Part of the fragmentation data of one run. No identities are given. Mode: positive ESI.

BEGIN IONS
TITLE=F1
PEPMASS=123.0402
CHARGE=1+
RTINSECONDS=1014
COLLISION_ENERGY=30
67.0544 90
81.0701 90
95.0493 100
117.9252 75
END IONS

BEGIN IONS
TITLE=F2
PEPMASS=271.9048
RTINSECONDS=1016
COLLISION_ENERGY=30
107.9668 100
248.9024 7
254.2477 13
END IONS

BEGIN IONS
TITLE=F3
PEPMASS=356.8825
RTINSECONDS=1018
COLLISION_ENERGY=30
107.9668 100
END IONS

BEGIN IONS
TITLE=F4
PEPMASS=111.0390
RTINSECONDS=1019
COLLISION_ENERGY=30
70.0652 4
78.9992 17
88.0047 100
97.0097 15
END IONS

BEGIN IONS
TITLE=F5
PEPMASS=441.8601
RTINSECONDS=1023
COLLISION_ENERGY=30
107.9668 100
208.3501 7
END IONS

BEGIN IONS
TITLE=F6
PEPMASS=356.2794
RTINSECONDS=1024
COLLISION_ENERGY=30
65.8817 5
81.0704 5
107.9668 100
118.9284 5
END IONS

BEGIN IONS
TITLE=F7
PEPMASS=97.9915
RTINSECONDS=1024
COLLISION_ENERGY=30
56.9424 44
56.9652 62
72.9370 31
77.9992 39
81.0706 100
87.0042 58
90.9480 16
END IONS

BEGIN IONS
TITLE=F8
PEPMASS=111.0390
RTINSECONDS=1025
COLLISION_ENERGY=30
78.9993 18
88.0047 100
97.0095 9
END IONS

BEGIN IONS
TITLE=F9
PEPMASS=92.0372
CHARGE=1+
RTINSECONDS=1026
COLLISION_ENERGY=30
52.0186 100
65.0260 11
89.0021 20
92.0370 17
END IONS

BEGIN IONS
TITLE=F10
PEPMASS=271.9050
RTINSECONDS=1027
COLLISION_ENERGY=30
98.0247 6
107.9668 100
243.1270 6
END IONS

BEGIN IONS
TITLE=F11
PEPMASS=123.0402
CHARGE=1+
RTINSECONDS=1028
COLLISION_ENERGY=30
68.0324 54
81.0703 100
END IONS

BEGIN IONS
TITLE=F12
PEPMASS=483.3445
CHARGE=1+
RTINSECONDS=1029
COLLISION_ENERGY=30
53.7027 3
107.9669 2
126.3669 1
303.4852 1
452.1125 1
483.3450 100
END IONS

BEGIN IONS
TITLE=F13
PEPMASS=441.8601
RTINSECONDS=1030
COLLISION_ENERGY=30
52.7166 4
107.9670 100
END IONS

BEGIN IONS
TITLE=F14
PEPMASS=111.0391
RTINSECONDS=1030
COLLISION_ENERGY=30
78.9995 21
88.0047 100
97.0098 11
END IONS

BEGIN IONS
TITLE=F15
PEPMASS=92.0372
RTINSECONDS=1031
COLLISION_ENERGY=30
52.0186 100
65.0264 13
89.0022 31
92.0371 13
END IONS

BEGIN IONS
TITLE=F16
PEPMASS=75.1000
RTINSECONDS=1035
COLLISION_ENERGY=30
75.0560 3
75.0636 6
75.0999 100
END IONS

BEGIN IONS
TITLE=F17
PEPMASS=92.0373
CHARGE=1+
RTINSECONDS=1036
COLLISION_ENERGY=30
52.0186 100
59.9307 7
65.0263 8
89.0025 26
92.0372 12
END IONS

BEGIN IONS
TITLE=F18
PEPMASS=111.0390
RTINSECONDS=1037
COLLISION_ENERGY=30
70.0650 4
78.9994 19
88.0047 100
97.0098 16
END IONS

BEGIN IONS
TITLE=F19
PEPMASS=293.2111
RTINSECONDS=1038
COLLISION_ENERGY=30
67.0547 26
69.0698 29
81.0701 26
102.8804 23
109.1010 30
123.0242 39
125.0970 41
213.1310 26
275.2003 72
293.2090 100
END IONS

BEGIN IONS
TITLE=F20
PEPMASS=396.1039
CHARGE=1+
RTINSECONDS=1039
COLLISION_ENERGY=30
107.9669 6
142.9388 21
311.1265 100
END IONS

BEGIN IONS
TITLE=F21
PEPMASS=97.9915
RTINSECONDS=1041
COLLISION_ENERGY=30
56.9425 50
56.9651 81
72.9370 24
77.9990 46
81.0705 100
87.0044 31
90.9486 14
END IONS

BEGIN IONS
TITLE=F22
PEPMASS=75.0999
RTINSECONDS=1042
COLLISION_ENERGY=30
57.0531 3
75.0999 100
END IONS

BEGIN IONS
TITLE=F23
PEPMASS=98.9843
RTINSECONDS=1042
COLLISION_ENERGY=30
57.0450 6
57.9350 5
58.0290 6
72.0443 15
77.9990 9
87.0048 8
88.0047 8
98.9844 100
END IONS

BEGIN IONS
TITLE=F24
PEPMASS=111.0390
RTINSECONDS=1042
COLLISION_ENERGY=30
78.9993 21
88.0047 100
97.0098 10
END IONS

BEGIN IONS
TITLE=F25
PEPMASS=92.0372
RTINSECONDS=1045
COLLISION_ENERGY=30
52.0186 100
61.9177 5
79.9971 6
89.0022 35
92.0375 16
END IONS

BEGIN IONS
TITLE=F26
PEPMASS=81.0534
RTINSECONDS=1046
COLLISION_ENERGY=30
54.0342 19
56.9651 83
70.0125 4
81.0533 100
END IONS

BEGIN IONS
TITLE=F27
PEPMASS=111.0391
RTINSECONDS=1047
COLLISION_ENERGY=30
78.9994 18
88.0047 100
97.0098 13
END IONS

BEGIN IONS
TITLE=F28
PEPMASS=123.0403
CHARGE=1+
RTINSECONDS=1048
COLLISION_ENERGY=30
81.0705 100
95.0494 99
100.0243 48
END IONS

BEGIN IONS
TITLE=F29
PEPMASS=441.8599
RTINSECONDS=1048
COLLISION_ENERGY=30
54.1130 4
75.0734 5
81.3754 4
107.9670 100
109.2978 4
END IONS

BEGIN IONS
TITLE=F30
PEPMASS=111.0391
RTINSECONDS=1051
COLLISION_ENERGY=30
78.9993 19
88.0047 100
97.0098 11
END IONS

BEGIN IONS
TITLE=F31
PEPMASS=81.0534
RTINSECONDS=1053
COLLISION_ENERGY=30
54.0341 24
56.9651 73
79.0183 4
81.0533 100
END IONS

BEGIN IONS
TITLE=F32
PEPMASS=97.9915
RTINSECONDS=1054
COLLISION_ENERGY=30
56.9424 33
56.9651 58
72.9370 19
77.9989 47
81.0451 13
81.0705 100
87.0043 30
END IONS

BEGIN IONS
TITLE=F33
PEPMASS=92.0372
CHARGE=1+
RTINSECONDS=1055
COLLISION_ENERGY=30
52.0186 100
65.0259 11
89.0025 50
90.0010 6
92.0369 18
END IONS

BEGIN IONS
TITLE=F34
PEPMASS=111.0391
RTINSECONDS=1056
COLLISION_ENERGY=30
78.9992 21
88.0047 100
97.0097 13
END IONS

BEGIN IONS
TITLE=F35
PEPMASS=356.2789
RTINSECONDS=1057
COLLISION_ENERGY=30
69.1019 5
73.1005 5
74.0448 5
107.9668 100
154.9736 5
356.2742 8
END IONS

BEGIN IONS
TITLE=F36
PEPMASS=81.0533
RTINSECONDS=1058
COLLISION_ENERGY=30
54.0342 20
56.9651 74
79.0545 3
81.0533 100
END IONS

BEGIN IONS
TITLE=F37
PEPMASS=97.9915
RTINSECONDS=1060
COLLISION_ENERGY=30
56.0499 12
56.9428 24
56.9651 59
59.0744 11
72.9372 16
77.9996 47
81.0706 100
87.0050 35
END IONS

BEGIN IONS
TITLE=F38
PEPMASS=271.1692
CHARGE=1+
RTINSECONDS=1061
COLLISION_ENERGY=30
107.9670 13
176.8365 2
271.1693 100
END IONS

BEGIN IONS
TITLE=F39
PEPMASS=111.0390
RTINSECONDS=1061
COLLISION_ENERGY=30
78.9993 21
88.0047 100
97.0097 14
END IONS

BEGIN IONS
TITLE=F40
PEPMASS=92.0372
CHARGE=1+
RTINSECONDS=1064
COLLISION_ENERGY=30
52.0186 100
65.0263 10
89.0024 33
92.0374 17
END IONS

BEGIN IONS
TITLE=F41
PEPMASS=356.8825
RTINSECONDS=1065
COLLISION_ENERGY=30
107.9668 100
212.2722 5
END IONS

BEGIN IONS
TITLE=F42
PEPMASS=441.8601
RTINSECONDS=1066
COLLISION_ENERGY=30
66.1480 4
72.3994 4
107.9668 100
208.3648 14
290.4265 5
357.1496 4
END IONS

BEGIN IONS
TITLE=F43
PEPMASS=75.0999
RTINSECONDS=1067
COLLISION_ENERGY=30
62.6673 2
75.0999 100
END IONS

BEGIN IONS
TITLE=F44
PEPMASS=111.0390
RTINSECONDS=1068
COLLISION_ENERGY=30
78.9993 20
88.0047 100
97.0099 17
END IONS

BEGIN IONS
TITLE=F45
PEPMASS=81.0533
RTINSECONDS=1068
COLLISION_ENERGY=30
54.0341 20
56.9651 61
79.0547 3
81.0533 100
END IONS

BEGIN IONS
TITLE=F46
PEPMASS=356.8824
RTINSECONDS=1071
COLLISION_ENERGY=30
107.9669 100
END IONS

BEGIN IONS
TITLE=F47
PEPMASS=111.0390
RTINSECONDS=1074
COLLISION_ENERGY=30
78.9993 16
88.0047 100
97.0097 16
END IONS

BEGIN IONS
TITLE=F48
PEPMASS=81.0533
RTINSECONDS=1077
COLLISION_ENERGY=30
54.0342 18
56.9651 65
79.0182 3
81.0533 100
END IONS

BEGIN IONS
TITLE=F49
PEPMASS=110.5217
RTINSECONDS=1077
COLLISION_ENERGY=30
77.9991 21
78.9992 20
87.0045 22
88.0047 100
97.0097 15
END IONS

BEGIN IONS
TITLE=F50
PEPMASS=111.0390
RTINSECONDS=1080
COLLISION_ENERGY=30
78.9994 17
88.0046 100
97.0097 17
END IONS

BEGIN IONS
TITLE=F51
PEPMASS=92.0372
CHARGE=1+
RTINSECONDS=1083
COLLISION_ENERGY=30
52.0186 100
65.0261 10
81.0381 5
89.0023 49
92.0371 16
END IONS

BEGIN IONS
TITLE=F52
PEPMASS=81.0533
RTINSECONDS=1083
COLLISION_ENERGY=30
54.0342 24
56.9651 48
79.0544 3
81.0533 100
END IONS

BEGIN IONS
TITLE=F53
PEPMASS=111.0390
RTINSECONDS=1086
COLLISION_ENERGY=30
78.9993 20
88.0046 100
97.0098 16
END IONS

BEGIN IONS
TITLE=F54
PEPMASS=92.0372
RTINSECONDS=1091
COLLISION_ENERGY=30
52.0185 100
65.0263 11
79.9970 12
89.0024 43
92.0373 17
END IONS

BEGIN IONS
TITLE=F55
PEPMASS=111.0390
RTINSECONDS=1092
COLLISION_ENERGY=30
78.9993 24
88.0046 100
97.0097 15
END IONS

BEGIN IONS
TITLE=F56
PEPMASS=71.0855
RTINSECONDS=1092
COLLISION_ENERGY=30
52.8807 100
END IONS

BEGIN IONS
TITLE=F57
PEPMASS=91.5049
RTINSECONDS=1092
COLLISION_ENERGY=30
52.0186 90
59.9304 12
79.9971 20
89.0023 100
END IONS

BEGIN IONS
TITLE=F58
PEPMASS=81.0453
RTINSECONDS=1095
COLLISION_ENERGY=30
54.0342 59
56.9651 100
79.0545 10
END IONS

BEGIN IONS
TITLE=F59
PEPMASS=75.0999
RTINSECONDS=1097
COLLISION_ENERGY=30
57.0531 2
58.0289 3
63.0228 4
66.3279 2
68.7790 2
69.7383 2
72.0277 4
75.0999 100
END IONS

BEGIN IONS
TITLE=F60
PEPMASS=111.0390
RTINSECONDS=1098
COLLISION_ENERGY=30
78.9993 22
88.0047 100
97.0098 20
END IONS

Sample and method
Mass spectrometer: Thermo Q Exactive Orbitrap
Run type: pooled QC
This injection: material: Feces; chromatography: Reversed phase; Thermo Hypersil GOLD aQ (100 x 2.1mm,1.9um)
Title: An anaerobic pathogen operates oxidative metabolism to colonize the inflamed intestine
